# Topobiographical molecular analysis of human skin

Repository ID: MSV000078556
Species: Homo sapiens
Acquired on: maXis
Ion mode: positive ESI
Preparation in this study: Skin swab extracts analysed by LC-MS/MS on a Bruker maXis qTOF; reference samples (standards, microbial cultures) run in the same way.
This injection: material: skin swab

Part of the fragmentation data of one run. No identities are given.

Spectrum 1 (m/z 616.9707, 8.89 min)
613.9373   0.54 | 613.4318   0.42 | 612.4767   0.71 | 611.9733   0.70 | 609.4245   0.27
608.9269   0.39 | 608.4211   0.81 | 597.9514   0.21 | 349.2540   0.22 | 309.2230   0.19
280.1849   0.25 | 269.7126   0.29 | 233.1741   0.20 | 231.1938   0.38 | 214.1566   0.32
173.1533   1.00 | 117.0876   0.23 | 115.1103   0.53

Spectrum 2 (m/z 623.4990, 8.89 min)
621.9925   0.14 | 621.4859   0.66 | 621.4127   0.10 | 620.9858   1.00 | 620.9158   0.12
620.4850   0.98 | 620.4168   0.11 | 619.9114   0.20 | 619.4527   0.06 | 618.1474   0.05
612.9706   0.06 | 612.4695   0.18 | 611.9719   0.12 | 600.4317   0.06 | 233.1756   0.07
173.1541   0.08 | 117.0900   0.06 | 115.1122   0.10

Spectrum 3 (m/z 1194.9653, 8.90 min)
1192.7140   0.88 | 806.0847   0.76 | 631.3300   0.76 | 611.4204   0.76 | 610.1363   0.80
560.9885   0.76 | 338.1033   0.92 | 173.1468   1.00 | 130.0881   0.88 | 115.1083   0.80

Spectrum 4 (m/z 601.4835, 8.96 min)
599.9573   0.16 | 599.4547   0.25 | 598.9579   0.41 | 598.4578   0.55 | 597.9557   0.73
301.2182   0.24 | 298.7389   0.27 | 289.2390   0.18 | 272.1968   0.25 | 269.7206   0.19
243.1763   0.16 | 233.1749   0.26 | 231.1949   0.42 | 214.1547   0.29 | 174.1611   0.16
173.1530   1.00 | 117.0918   0.25 | 115.1133   0.27

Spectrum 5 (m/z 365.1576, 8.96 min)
318.8884   0.44 | 304.0751   0.44 | 261.1013   0.44 | 244.1031   1.00 | 243.1039   0.37
235.1527   0.44 | 176.0481   0.54 | 164.0769   0.58 | 163.0699   0.51 | 129.9861   0.44
107.9706   0.42

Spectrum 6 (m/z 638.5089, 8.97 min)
636.9935   0.19 | 636.4952   0.52 | 635.9894   1.00 | 635.4900   0.72 | 629.9631   0.10
629.4423   0.13 | 627.9814   0.08 | 627.4799   0.22 | 626.9773   0.22 | 624.5555   0.12
599.4630   0.07 | 309.2522   0.07 | 269.7181   0.08 | 233.0811   0.07 | 231.1939   0.11
173.1531   0.28 | 117.0904   0.16 | 111.0744   0.07

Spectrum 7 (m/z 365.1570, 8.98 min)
244.0976   0.82 | 158.9629   1.00 | 151.0965   1.00

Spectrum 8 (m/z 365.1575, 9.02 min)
296.9001   0.70 | 285.2829   0.63 | 284.8130   0.83 | 243.0995   1.00 | 226.1793   0.73
165.0793   0.77

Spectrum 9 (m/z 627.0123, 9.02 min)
625.4680   0.42 | 625.1299   0.78 | 624.7939   1.00 | 624.1376   0.21 | 623.8181   0.22
623.4876   0.35 | 619.1224   0.34 | 327.7636   0.41 | 299.2369   0.24 | 298.7424   0.32
289.2360   0.39 | 269.7181   0.42 | 233.1742   0.39 | 231.1955   0.62 | 175.1329   0.33
173.1537   0.75 | 117.0908   0.30 | 115.1126   0.42

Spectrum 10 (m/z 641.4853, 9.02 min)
639.9681   0.08 | 639.4711   0.35 | 638.9709   0.57 | 638.4700   1.00 | 637.9678   0.96
630.4547   0.09 | 629.9574   0.04 | 629.4553   0.08 | 621.4224   0.03 | 485.3535   0.03
301.7194   0.04 | 301.2165   0.04 | 272.1997   0.04 | 243.1803   0.05 | 231.1957   0.03
214.1553   0.03 | 175.1320   0.03 | 173.1530   0.09

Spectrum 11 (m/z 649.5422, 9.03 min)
647.9450   0.17 | 647.4520   0.26 | 646.9556   0.52 | 646.4553   1.00 | 645.9570   0.44
642.4894   0.16 | 641.4885   0.23 | 640.9850   0.35 | 563.4596   0.24 | 337.1058   0.56
312.7511   0.15 | 260.2071   0.15 | 231.1934   0.32 | 175.1312   0.17 | 174.1564   0.25
173.1501   0.17 | 117.0898   0.28 | 115.1104   0.24

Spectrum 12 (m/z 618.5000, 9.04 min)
615.9294   0.12 | 581.4197   0.10 | 465.3496   0.13 | 443.8478   0.11 | 407.3016   0.11
349.2688   0.11 | 292.2182   0.10 | 291.2155   0.22 | 269.7188   0.18 | 261.7090   0.12
233.1744   0.22 | 231.1933   0.19 | 175.1328   0.17 | 173.1530   1.00 | 159.1348   0.10
117.0900   0.24 | 115.1106   0.29 | 115.0741   0.11

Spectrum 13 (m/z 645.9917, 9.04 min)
644.1737   0.32 | 643.4519   0.56 | 642.4562   1.00 | 641.9446   0.54 | 641.4963   0.42
640.9857   0.58 | 638.4526   0.35 | 637.9510   0.49 | 612.4217   0.42 | 504.8667   0.30
367.2479   0.31 | 313.2576   0.32 | 310.2037   0.33 | 296.2594   0.30 | 290.2537   0.32
251.1599   0.31 | 233.1776   0.47 | 231.1949   0.36

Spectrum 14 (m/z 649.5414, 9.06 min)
647.9615   0.11 | 647.4471   0.28 | 646.9571   0.54 | 646.4530   1.00 | 645.9526   0.39
642.4888   0.11 | 641.4937   0.18 | 640.9930   0.15 | 638.4451   0.14 | 637.9432   0.11
337.1035   0.24 | 233.1749   0.10 | 232.1983   0.11 | 231.1916   0.10 | 175.1292   0.11
173.1517   0.35 | 117.0912   0.10 | 115.1093   0.22

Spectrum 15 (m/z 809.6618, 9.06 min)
806.6142   0.36 | 805.3517   0.33 | 750.3310   0.36 | 682.4526   0.34 | 677.4933   0.54
641.4814   0.39 | 640.9475   0.34 | 640.4498   0.53 | 426.2985   0.36 | 253.1865   0.31
231.1969   1.00 | 175.1332   0.61 | 174.1500   0.36 | 173.1532   0.96 | 159.1370   0.50
117.0903   0.83 | 115.1105   0.69 | 115.0761   0.60

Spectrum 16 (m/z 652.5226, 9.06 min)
651.0042   0.13 | 650.5054   0.45 | 650.0043   0.84 | 649.9296   0.05 | 649.5038   1.00
649.4265   0.13 | 648.9330   0.12 | 642.4931   0.08 | 642.0018   0.05 | 641.4849   0.08
640.9860   0.11 | 627.4639   0.06 | 626.9759   0.09 | 337.1035   0.10 | 174.1563   0.06
173.1531   0.05 | 117.0911   0.06 | 115.1099   0.12

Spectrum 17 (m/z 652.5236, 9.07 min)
651.0082   0.11 | 650.9415   0.04 | 650.5087   0.34 | 650.4453   0.03 | 650.0073   1.00
649.9293   0.06 | 649.5054   1.00 | 649.4351   0.14 | 648.9305   0.14 | 642.0034   0.04
641.5003   0.04 | 640.9894   0.05 | 627.9876   0.03 | 626.9731   0.05 | 338.1081   0.03
337.1038   0.08 | 173.1549   0.12 | 117.0883   0.03

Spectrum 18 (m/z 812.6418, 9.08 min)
811.1175   0.25 | 810.6161   0.68 | 810.1170   1.00 | 809.9860   0.07 | 809.6175   0.61
808.4457   0.07 | 795.5411   0.06 | 640.9490   0.07 | 640.4441   0.10 | 429.2909   0.06
233.1762   0.07 | 231.1948   0.09 | 175.1327   0.10 | 173.1533   0.24 | 118.0988   0.08
117.0896   0.09 | 115.1098   0.10 | 115.0737   0.11

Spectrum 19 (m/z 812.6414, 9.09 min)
811.1205   0.22 | 810.6195   0.85 | 810.1155   1.00 | 809.6146   0.92 | 809.3734   0.07
801.6053   0.06 | 801.0970   0.08 | 640.9462   0.09 | 640.4425   0.08 | 540.4097   0.06
233.1755   0.07 | 231.1953   0.10 | 175.1339   0.07 | 173.1539   0.17 | 159.1359   0.05
117.0898   0.14 | 115.1123   0.18 | 115.0729   0.06

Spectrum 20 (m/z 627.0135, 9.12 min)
356.7818   0.11 | 347.2802   0.11 | 328.2622   0.10 | 327.7620   0.21 | 301.2179   0.10
299.2414   0.11 | 298.7404   0.24 | 289.2381   0.12 | 272.1965   0.12 | 270.2219   0.16
269.7185   0.43 | 243.1756   0.13 | 233.1741   0.23 | 231.1949   0.45 | 174.1560   0.10
173.1536   1.00 | 117.0907   0.19 | 115.1114   0.31

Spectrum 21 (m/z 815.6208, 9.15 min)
814.0944   0.15 | 813.5980   0.24 | 813.1926   0.04 | 813.0944   0.74 | 812.8210   0.04
812.5923   1.00 | 812.0944   0.64 | 812.0184   0.04 | 811.1234   0.05 | 640.4393   0.07
371.2375   0.06 | 311.2210   0.05 | 272.1899   0.05 | 232.1974   0.05 | 231.1951   0.08
185.1337   0.05 | 173.1534   0.08 | 115.1126   0.10

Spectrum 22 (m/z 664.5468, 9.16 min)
662.4938   0.69 | 656.5109   1.00 | 655.9977   0.82 | 626.9722   0.45 | 568.4055   0.44
505.3224   0.60 | 443.8431   0.44 | 371.7244   0.42 | 371.2416   0.49 | 269.7071   0.42
231.1928   0.55 | 227.2057   0.42 | 173.1519   0.44 | 159.1333   0.47 | 157.1033   0.44
123.9335   0.42 | 117.0904   0.76 | 115.1123   0.85

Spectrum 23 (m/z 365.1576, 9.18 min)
347.3225   0.63 | 277.9392   0.63 | 269.8583   0.67 | 243.0988   1.00 | 226.9389   0.63
179.0866   0.77 | 167.0364   0.77 | 151.0908   0.63 | 139.1476   0.63 | 129.9858   0.60

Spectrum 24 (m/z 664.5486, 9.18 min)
658.4781   0.41 | 657.4910   0.49 | 656.9928   0.65 | 656.5488   0.39 | 656.4919   1.00
655.9882   0.76 | 644.0120   0.41 | 365.1528   0.43 | 327.7616   0.36 | 301.2179   0.53
291.2092   0.36 | 269.7299   0.36 | 233.1732   0.61 | 231.1913   0.36 | 173.1536   0.82
117.0902   0.89 | 115.1125   0.64 | 107.9700   0.47

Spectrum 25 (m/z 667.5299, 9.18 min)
666.0156   0.19 | 665.5131   0.41 | 665.0109   1.00 | 664.5095   0.78 | 663.9944   0.09
663.8342   0.08 | 658.4940   0.08 | 656.4977   0.22 | 655.9999   0.12 | 622.4052   0.07
563.3751   0.07 | 445.3073   0.08 | 299.2061   0.06 | 298.7435   0.07 | 233.1702   0.08
231.1961   0.07 | 173.1532   0.17 | 115.1097   0.07

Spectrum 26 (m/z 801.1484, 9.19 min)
718.5228   0.14 | 365.7950   0.14 | 347.2792   0.26 | 307.7319   0.10 | 307.2534   0.16
298.7406   0.19 | 289.2370   0.26 | 269.7215   0.14 | 233.1765   0.33 | 231.1945   0.22
185.1419   0.10 | 175.1522   0.11 | 174.1528   0.12 | 173.1519   1.00 | 159.1365   0.13
117.0913   0.11 | 115.1119   0.34 | 115.0738   0.15

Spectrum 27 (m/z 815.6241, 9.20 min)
814.1004   0.09 | 813.6001   0.18 | 813.4628   0.02 | 813.0958   0.77 | 812.5948   1.00
812.0933   0.87 | 811.6242   0.05 | 811.1088   0.02 | 804.0754   0.02 | 371.2441   0.04
369.2585   0.03 | 311.2188   0.02 | 231.1953   0.04 | 173.1533   0.07 | 117.0888   0.02
115.1120   0.04

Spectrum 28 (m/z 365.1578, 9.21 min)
347.3170   0.76 | 286.0115   0.76 | 243.0993   1.00 | 181.0876   0.92 | 151.0964   0.76

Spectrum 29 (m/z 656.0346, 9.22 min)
521.4124   0.34 | 444.3362   0.35 | 385.7987   0.51 | 359.2600   0.39 | 357.2808   0.61
328.2593   0.32 | 327.7606   0.45 | 301.7162   0.42 | 298.7402   0.57 | 291.2199   0.30
272.1941   0.40 | 269.7214   0.37 | 233.1769   0.68 | 231.1961   0.81 | 174.1573   0.30
173.1541   1.00 | 117.0911   0.47 | 115.1123   0.76

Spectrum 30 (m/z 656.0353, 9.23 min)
414.8211   0.20 | 366.2861   0.23 | 356.7794   0.19 | 347.2750   0.29 | 327.7627   0.24
299.2437   0.24 | 298.7415   0.62 | 270.2188   0.27 | 269.7184   0.34 | 243.1807   0.19
241.2001   0.19 | 233.1745   0.46 | 232.1973   0.21 | 231.1967   0.58 | 174.1555   0.34
173.1528   1.00 | 117.0915   0.54 | 115.1115   0.50

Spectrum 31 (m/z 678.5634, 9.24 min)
676.6714   0.12 | 676.4775   0.22 | 675.9766   0.63 | 675.4764   0.70 | 674.9811   0.28
674.8264   0.11 | 670.0192   0.15 | 616.4283   0.12 | 366.1400   0.36 | 365.1374   1.00
337.7705   0.11 | 337.1039   0.65 | 252.1534   0.13 | 183.0810   0.14 | 175.1522   0.17
173.1478   0.16 | 158.1267   0.12 | 139.0773   0.12

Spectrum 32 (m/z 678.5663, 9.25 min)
676.9794   0.31 | 676.4747   0.24 | 675.9834   0.24 | 675.4760   1.00 | 674.9762   0.66
670.5152   0.21 | 670.0165   0.32 | 667.4656   0.13 | 400.8105   0.11 | 366.1400   0.39
365.1337   0.74 | 337.1048   0.34 | 280.2613   0.17 | 233.1765   0.12 | 231.2031   0.15
173.1510   0.17 | 117.0912   0.21 | 115.1103   0.23

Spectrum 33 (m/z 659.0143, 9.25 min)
656.9998   0.51 | 656.4996   0.94 | 655.9974   1.00 | 405.3203   0.12 | 356.7810   0.12
327.7632   0.14 | 301.2189   0.12 | 298.7400   0.18 | 289.2367   0.17 | 272.1999   0.18
269.7201   0.18 | 243.1756   0.18 | 233.1752   0.40 | 231.1944   0.34 | 174.1589   0.11
173.1535   0.65 | 117.0917   0.27 | 115.1115   0.42

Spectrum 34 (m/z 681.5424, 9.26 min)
680.0339   0.24 | 679.5316   0.50 | 679.0306   1.00 | 678.5262   0.81 | 678.4485   0.08
677.9509   0.16 | 677.4520   0.06 | 671.0480   0.05 | 670.5148   0.13 | 670.0178   0.08
655.9987   0.07 | 366.1405   0.08 | 365.1374   0.22 | 337.1028   0.21 | 268.2575   0.06
232.2027   0.05 | 231.1970   0.06 | 173.1527   0.08

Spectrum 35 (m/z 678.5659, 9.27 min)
676.9799   0.13 | 676.4788   0.51 | 675.9799   1.00 | 675.4771   0.92 | 674.9754   0.96
670.5175   0.20 | 670.0140   0.20 | 666.4680   0.12 | 445.2544   0.11 | 366.1355   0.27
365.1372   0.78 | 341.7764   0.11 | 337.1041   0.46 | 255.2308   0.11 | 231.1952   0.21
173.1546   0.35 | 117.0914   0.19 | 115.1118   0.23

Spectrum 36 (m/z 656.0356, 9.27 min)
405.3222   0.15 | 385.8012   0.17 | 356.7800   0.24 | 328.2611   0.14 | 327.7620   0.23
299.2440   0.22 | 298.7387   0.52 | 291.2165   0.13 | 289.2399   0.22 | 272.1954   0.20
269.7172   0.37 | 233.1748   0.32 | 231.1962   0.60 | 175.1335   0.13 | 174.1577   0.17
173.1535   1.00 | 117.0914   0.30 | 115.1108   0.31

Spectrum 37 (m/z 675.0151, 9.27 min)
672.6222   0.17 | 672.4858   0.30 | 671.9819   0.49 | 671.4724   1.00 | 670.9789   0.50
667.4634   0.17 | 666.9608   0.19 | 666.4584   0.28 | 561.3419   0.18 | 365.1341   0.29
337.1028   0.45 | 309.2848   0.16 | 281.2472   0.21 | 231.1962   0.30 | 173.1525   0.46
117.0912   0.27 | 115.1109   0.55 | 115.0763   0.15

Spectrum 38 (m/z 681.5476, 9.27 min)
680.0290   0.14 | 679.5299   0.37 | 679.4571   0.04 | 679.0293   0.90 | 678.9562   0.08
678.5268   1.00 | 678.4567   0.09 | 677.9538   0.12 | 677.4509   0.04 | 670.5146   0.04
670.0181   0.08 | 655.9890   0.06 | 366.1362   0.04 | 365.1350   0.09 | 338.1036   0.05
337.1041   0.07 | 173.1540   0.06 | 115.1122   0.04

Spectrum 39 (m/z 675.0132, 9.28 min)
672.5200   0.23 | 672.4831   0.26 | 671.9715   0.44 | 671.4689   1.00 | 670.9724   0.80
670.5223   0.37 | 670.0120   0.32 | 666.4565   0.31 | 365.1393   0.30 | 338.2166   0.22
337.1055   0.47 | 309.2089   0.20 | 280.1761   0.24 | 255.2355   0.21 | 233.1734   0.23
231.1973   0.22 | 173.1545   0.54 | 115.1113   0.59

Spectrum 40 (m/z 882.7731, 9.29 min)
866.6916   0.12 | 865.6912   0.31 | 816.5837   0.08 | 815.5654   0.10 | 754.4384   0.09
721.5731   0.08 | 669.9592   0.08 | 669.4668   0.16 | 506.4134   0.08 | 505.4115   0.14
434.3520   0.09 | 433.3568   0.12 | 361.2939   0.09 | 290.2401   0.15 | 289.2375   0.44
217.1784   0.17 | 146.1228   0.13 | 145.1221   1.00

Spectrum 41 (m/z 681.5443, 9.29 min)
680.0296   0.17 | 679.5312   0.43 | 679.4598   0.03 | 679.0270   0.93 | 678.9581   0.06
678.8950   0.02 | 678.5254   1.00 | 678.4547   0.14 | 677.9567   0.11 | 671.0203   0.03
670.5114   0.04 | 670.0121   0.04 | 656.4984   0.03 | 365.1373   0.09 | 337.1018   0.03
173.1536   0.03 | 117.0893   0.02 | 115.1118   0.08

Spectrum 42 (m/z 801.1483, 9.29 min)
669.4663   0.13 | 369.2573   0.12 | 357.2890   0.17 | 356.7779   0.21 | 347.2760   0.20
330.2379   0.14 | 301.2213   0.13 | 298.7396   0.18 | 289.2368   0.24 | 251.1883   0.13
243.1793   0.12 | 233.1739   0.31 | 232.1963   0.13 | 231.1960   0.40 | 175.1331   0.18
173.1539   1.00 | 117.0915   0.16 | 115.1106   0.26

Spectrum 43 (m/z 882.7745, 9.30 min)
867.6976   0.09 | 866.7083   0.08 | 865.6989   0.29 | 721.5842   0.10 | 669.4653   0.14
649.5298   0.07 | 577.4690   0.13 | 506.4106   0.06 | 505.4132   0.20 | 434.3564   0.11
433.3517   0.28 | 362.2986   0.07 | 361.2941   0.22 | 290.2379   0.14 | 289.2395   0.52
217.1783   0.28 | 146.1260   0.15 | 145.1222   1.00

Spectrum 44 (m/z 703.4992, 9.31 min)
701.1971   0.18 | 700.5280   0.18 | 700.0341   0.15 | 683.4427   0.10 | 671.9611   0.11
670.9724   0.11 | 670.4649   0.47 | 669.9619   0.82 | 669.4649   1.00 | 658.4875   0.20
651.3035   0.09 | 620.8989   0.09 | 366.1391   0.11 | 365.1363   0.46 | 282.2835   0.11
249.0627   0.12 | 243.1028   0.10 | 173.1530   0.11

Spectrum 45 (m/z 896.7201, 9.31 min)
894.7875   0.23 | 816.0898   0.36 | 815.0731   0.62 | 814.5741   1.00 | 813.6047   0.30
813.0941   0.36 | 812.6041   0.44 | 812.0965   0.27 | 669.4833   0.39 | 669.4496   0.50
429.2831   0.23 | 331.2509   0.23 | 289.2425   0.46 | 233.1765   0.56 | 173.1529   0.48
117.0916   0.60 | 115.1103   0.40 | 108.0838   0.28

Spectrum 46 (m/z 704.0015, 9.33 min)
702.1824   0.13 | 701.6556   0.16 | 701.5025   0.12 | 701.0169   0.13 | 700.8642   0.12
700.5128   0.09 | 697.4909   0.09 | 683.9606   0.10 | 670.9791   0.14 | 670.4700   0.36
669.9697   0.60 | 669.4656   1.00 | 656.4840   0.08 | 655.9877   0.12 | 418.8367   0.08
366.1424   0.12 | 365.1371   0.64 | 321.1470   0.08

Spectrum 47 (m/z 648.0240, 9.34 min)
465.3358   0.10 | 407.3015   0.14 | 349.2611   0.11 | 337.1011   0.18 | 319.2521   0.08
291.2157   0.19 | 289.2310   0.14 | 249.2075   0.08 | 234.1762   0.07 | 233.1749   0.32
232.1892   0.08 | 231.1954   0.44 | 175.1317   0.38 | 174.1589   0.17 | 173.1538   1.00
159.1384   0.08 | 117.0901   0.35 | 115.1119   0.28

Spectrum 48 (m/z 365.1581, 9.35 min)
244.1073   0.26 | 243.0996   1.00 | 231.7688   0.41 | 212.8778   0.41 | 158.0193   0.54
151.0959   0.44 | 130.9035   0.35

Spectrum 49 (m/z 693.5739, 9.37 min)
687.9885   0.45 | 686.0501   0.51 | 685.0027   1.00 | 662.4736   0.43 | 458.3443   0.49
356.7889   0.47 | 341.3319   0.45 | 311.2134   0.71 | 289.2490   0.41 | 280.1782   0.43
263.1631   0.45 | 250.2033   0.43 | 226.8884   0.53 | 213.9816   0.41 | 185.1341   0.51
175.1323   0.49 | 133.0865   0.94 | 115.1114   0.73

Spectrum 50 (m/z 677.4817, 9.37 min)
675.9778   0.57 | 675.4758   0.58 | 674.9745   1.00 | 674.4550   0.10 | 670.5152   0.19
666.4453   0.10 | 589.5052   0.09 | 495.2643   0.10 | 366.1388   0.10 | 365.1368   0.42
337.1025   0.29 | 309.1965   0.13 | 280.2625   0.14 | 233.1822   0.08 | 173.1534   0.22
149.0216   0.08 | 117.0904   0.07 | 115.1110   0.21

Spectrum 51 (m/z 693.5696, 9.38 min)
691.5295   0.57 | 691.0270   0.62 | 690.6731   0.66 | 690.4995   0.80 | 688.5018   0.44
685.5129   0.54 | 685.0135   0.62 | 677.6711   0.49 | 667.9653   0.41 | 656.5050   0.57
365.1519   0.49 | 203.1805   0.43 | 173.1528   0.59 | 159.1360   0.41 | 117.0888   1.00
115.1116   0.64 | 115.0721   0.38 | 101.0954   0.82

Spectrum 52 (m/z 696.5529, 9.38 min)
695.0352   0.11 | 694.5308   0.27 | 694.0336   0.79 | 693.5298   1.00 | 687.9799   0.05
686.0167   0.08 | 685.5399   0.08 | 685.0154   0.18 | 684.8735   0.05 | 680.6678   0.06
369.2654   0.05 | 309.2792   0.10 | 269.7184   0.05 | 250.2032   0.05 | 243.1774   0.05
173.1565   0.14 | 115.1120   0.11 | 112.8944   0.05

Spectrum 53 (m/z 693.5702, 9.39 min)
692.0126   0.27 | 691.5196   0.24 | 688.4783   0.26 | 687.9982   0.24 | 687.0369   0.28
686.5323   0.28 | 686.0190   0.32 | 685.5150   0.52 | 685.0215   0.69 | 655.9936   0.32
301.7291   0.21 | 289.2368   0.28 | 233.1771   0.28 | 231.1975   0.34 | 175.1333   0.37
173.1529   1.00 | 117.0908   0.56 | 115.1121   0.51

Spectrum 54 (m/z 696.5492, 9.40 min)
695.0337   0.12 | 694.5355   0.42 | 694.0324   1.00 | 693.5306   0.97 | 692.8568   0.04
686.5046   0.04 | 686.0190   0.06 | 685.5250   0.11 | 685.0204   0.11 | 369.2524   0.04
347.2797   0.03 | 269.7182   0.05 | 231.1964   0.04 | 175.1347   0.04 | 174.1580   0.03
173.1543   0.09 | 117.0912   0.07 | 115.1106   0.11

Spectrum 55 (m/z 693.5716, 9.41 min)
691.5128   0.12 | 687.4916   0.17 | 686.0225   0.26 | 685.5223   0.29 | 685.0169   0.51
369.2629   0.13 | 311.2155   0.12 | 298.7413   0.16 | 270.2194   0.13 | 269.7229   0.15
231.1966   0.24 | 214.1529   0.19 | 175.1306   0.22 | 174.1585   0.22 | 173.1527   1.00
117.0909   0.36 | 115.1111   0.47 | 115.0752   0.11

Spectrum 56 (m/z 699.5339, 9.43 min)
698.0156   0.03 | 697.5145   0.13 | 697.0128   0.40 | 696.5114   1.00 | 696.0092   0.56
688.5041   0.02 | 231.1924   0.03 | 173.1544   0.08 | 117.0909   0.02 | 115.1117   0.03

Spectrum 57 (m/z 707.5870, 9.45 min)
705.9992   0.22 | 705.4960   0.19 | 704.9977   0.55 | 704.6270   0.12 | 704.5035   0.89
703.9943   0.50 | 702.6293   0.13 | 700.0417   0.12 | 699.5314   0.14 | 580.7339   0.12
465.3635   0.11 | 366.1387   0.25 | 365.1343   1.00 | 283.2665   0.22 | 231.1953   0.27
173.1515   0.27 | 117.0898   0.19 | 115.1119   0.18

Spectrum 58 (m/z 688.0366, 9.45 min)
686.5158   0.13 | 686.0182   0.32 | 685.5192   0.65 | 685.0168   1.00 | 356.7781   0.10
328.2598   0.12 | 327.7609   0.12 | 299.2392   0.09 | 298.7394   0.28 | 289.2338   0.16
270.2203   0.12 | 269.7210   0.22 | 233.1736   0.27 | 231.1950   0.30 | 176.1309   0.08
175.1329   0.22 | 173.1536   0.64 | 115.1108   0.29

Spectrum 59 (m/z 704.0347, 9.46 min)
702.5148   0.23 | 701.5111   0.20 | 700.9966   0.14 | 700.4947   0.17 | 700.4124   0.10
699.9869   0.37 | 699.4865   0.10 | 669.9814   0.10 | 579.3453   0.11 | 536.3880   0.10
437.2984   0.10 | 366.1382   0.15 | 365.1357   1.00 | 281.2423   0.10 | 270.2504   0.10
227.2011   0.15 | 174.1656   0.11 | 115.1103   0.11

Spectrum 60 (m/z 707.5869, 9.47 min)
706.0016   0.11 | 705.4919   0.45 | 705.0014   0.65 | 704.4994   0.79 | 703.9949   0.87
699.0338   0.10 | 696.4908   0.09 | 670.4847   0.12 | 563.3573   0.10 | 552.3291   0.09
366.1439   0.31 | 365.1361   1.00 | 283.2612   0.10 | 255.2345   0.13 | 231.1968   0.12
173.1544   0.26 | 117.0915   0.16 | 115.1122   0.18
